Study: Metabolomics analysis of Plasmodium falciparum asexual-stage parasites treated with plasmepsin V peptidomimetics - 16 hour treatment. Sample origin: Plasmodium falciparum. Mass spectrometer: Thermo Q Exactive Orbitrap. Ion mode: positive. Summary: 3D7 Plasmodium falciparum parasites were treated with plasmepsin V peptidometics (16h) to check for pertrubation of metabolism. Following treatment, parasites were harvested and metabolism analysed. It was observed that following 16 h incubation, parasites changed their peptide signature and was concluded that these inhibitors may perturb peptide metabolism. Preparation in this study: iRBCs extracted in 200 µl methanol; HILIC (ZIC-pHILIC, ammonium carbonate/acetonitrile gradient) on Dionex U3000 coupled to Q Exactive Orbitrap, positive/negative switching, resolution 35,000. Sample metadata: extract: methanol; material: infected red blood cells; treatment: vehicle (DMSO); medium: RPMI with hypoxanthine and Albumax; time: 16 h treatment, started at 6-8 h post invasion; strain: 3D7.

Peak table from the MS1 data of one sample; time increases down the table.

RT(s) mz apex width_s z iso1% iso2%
949 658.677 6.8e4 8 - - -
949 759.631 5.8e4 8 1 45 -
949 627.676 5.0e4 22 - - -
950 146.980 8.5e4 249 - - -
950 626.677 4.5e4 14 - - -
950 914.525 4.1e4 12 - - -
950 926.543 3.9e4 10 - - -
950 1177.437 3.6e4 11 - - -
950 895.545 3.6e4 5 - - -
950 302.899 3.4e4 12 - - -
950 378.716 5.6e4 5 - - -
950 746.210 4.5e4 7 - - -
950 642.696 3.9e4 19 - - -
951 309.058 2.0e5 13 - - -
951 288.006 1.4e5 76 - - -
951 336.104 1.4e5 12 - - -
951 198.923 1.1e5 79 - - -
951 333.145 9.6e4 124 - - -
951 340.302 8.0e4 13 - - -
951 130.966 5.2e4 9 - - -
951 340.327 5.1e4 9 - - -
951 163.075 4.2e4 7 - - -
951 816.570 4.1e4 15 - - -
951 695.636 3.9e4 10 - - -
951 266.135 3.8e4 20 - - -
951 212.128 3.6e4 7 - - -
952 273.073 5.3e4 32 - - -
953 388.719 6.7e4 53 - - -
953 814.573 5.1e4 12 - - -
954 243.980 1.6e5 87 - - -
954 374.904 8.6e4 13 - - -
954 712.631 8.3e4 8 1 23 -
954 436.904 5.7e4 8 - - -
954 812.587 5.6e4 7 - - -
954 342.265 4.9e4 11 - - -
954 336.606 4.8e4 8 - - -
955 450.719 3.6e4 9 - - -
956 340.191 6.7e4 3 - - -
956 750.593 5.5e4 7 - - -
956 352.762 4.1e4 30 - - -
957 250.807 3.3e5 43 - - -
957 252.805 1.2e5 25 - - -
957 350.763 9.1e4 50 - - -
957 550.679 4.6e4 6 - - -
957 319.160 4.5e4 11 - - -
957 340.315 4.3e4 5 - - -
958 145.049 1.2e5 13 - - -
958 412.763 9.1e4 35 - - -
958 510.836 6.7e4 7 - - -
958 227.151 4.8e4 5 - - -
958 260.053 4.3e4 12 - - -
958 213.178 4.2e4 11 - - -
958 314.805 4.1e4 23 - - -
958 268.818 4.0e4 5 - - -
958 497.337 3.9e4 11 - - -
958 106.086 3.5e4 39 - - -
959 261.037 1.8e5 14 - - -
959 278.063 1.5e5 12 - - -
959 312.808 1.4e5 30 - - -
959 448.739 7.2e4 20 - - -
959 608.814 3.9e4 11 - - -
960 214.850 2.0e5 22 - - -
960 472.881 1.0e5 11 - - -
960 434.925 9.6e4 9 - - -
960 622.629 5.9e4 12 - - -
960 486.694 3.6e4 6 - - -
961 230.247 3.6e4 22 - - -
962 446.761 1.5e5 13 - - -
962 544.739 6.3e4 12 - - -
962 408.805 5.0e4 8 - - -
962 506.782 3.6e4 7 - - -
962 784.583 3.4e4 25 - - -
963 348.784 2.2e5 16 - - -
963 176.894 1.9e5 13 - - -
963 484.717 1.3e5 13 - - -
963 386.740 1.1e5 25 - - -
963 272.873 7.4e4 11 - - -
963 582.694 7.4e4 11 - - -
963 718.622 5.0e4 5 - - -
963 524.666 3.6e4 9 - - -
963 660.600 3.4e4 4 - - -
964 312.827 8.2e4 12 - - -
964 350.782 7.5e4 14 - - -
964 620.648 6.2e4 9 - - -
964 424.695 5.7e4 13 - - -
964 822.542 4.7e4 14 - - -
964 590.640 3.6e4 6 - - -
965 786.564 7.7e4 21 - - -
965 522.672 7.0e4 14 - - -
965 448.763 4.8e4 7 - - -
965 624.621 4.7e4 10 - - -
965 340.327 4.7e4 10 - - -
965 548.697 4.2e4 14 - - -
965 658.604 4.1e4 7 - - -
965 526.373 4.0e4 9 - - -
965 894.495 3.6e4 9 - - -
966 388.739 4.6e4 15 - - -
966 98.984 3.8e4 14 - - -
966 722.588 3.5e4 5 - - -
968 306.774 9.7e4 60 - - -
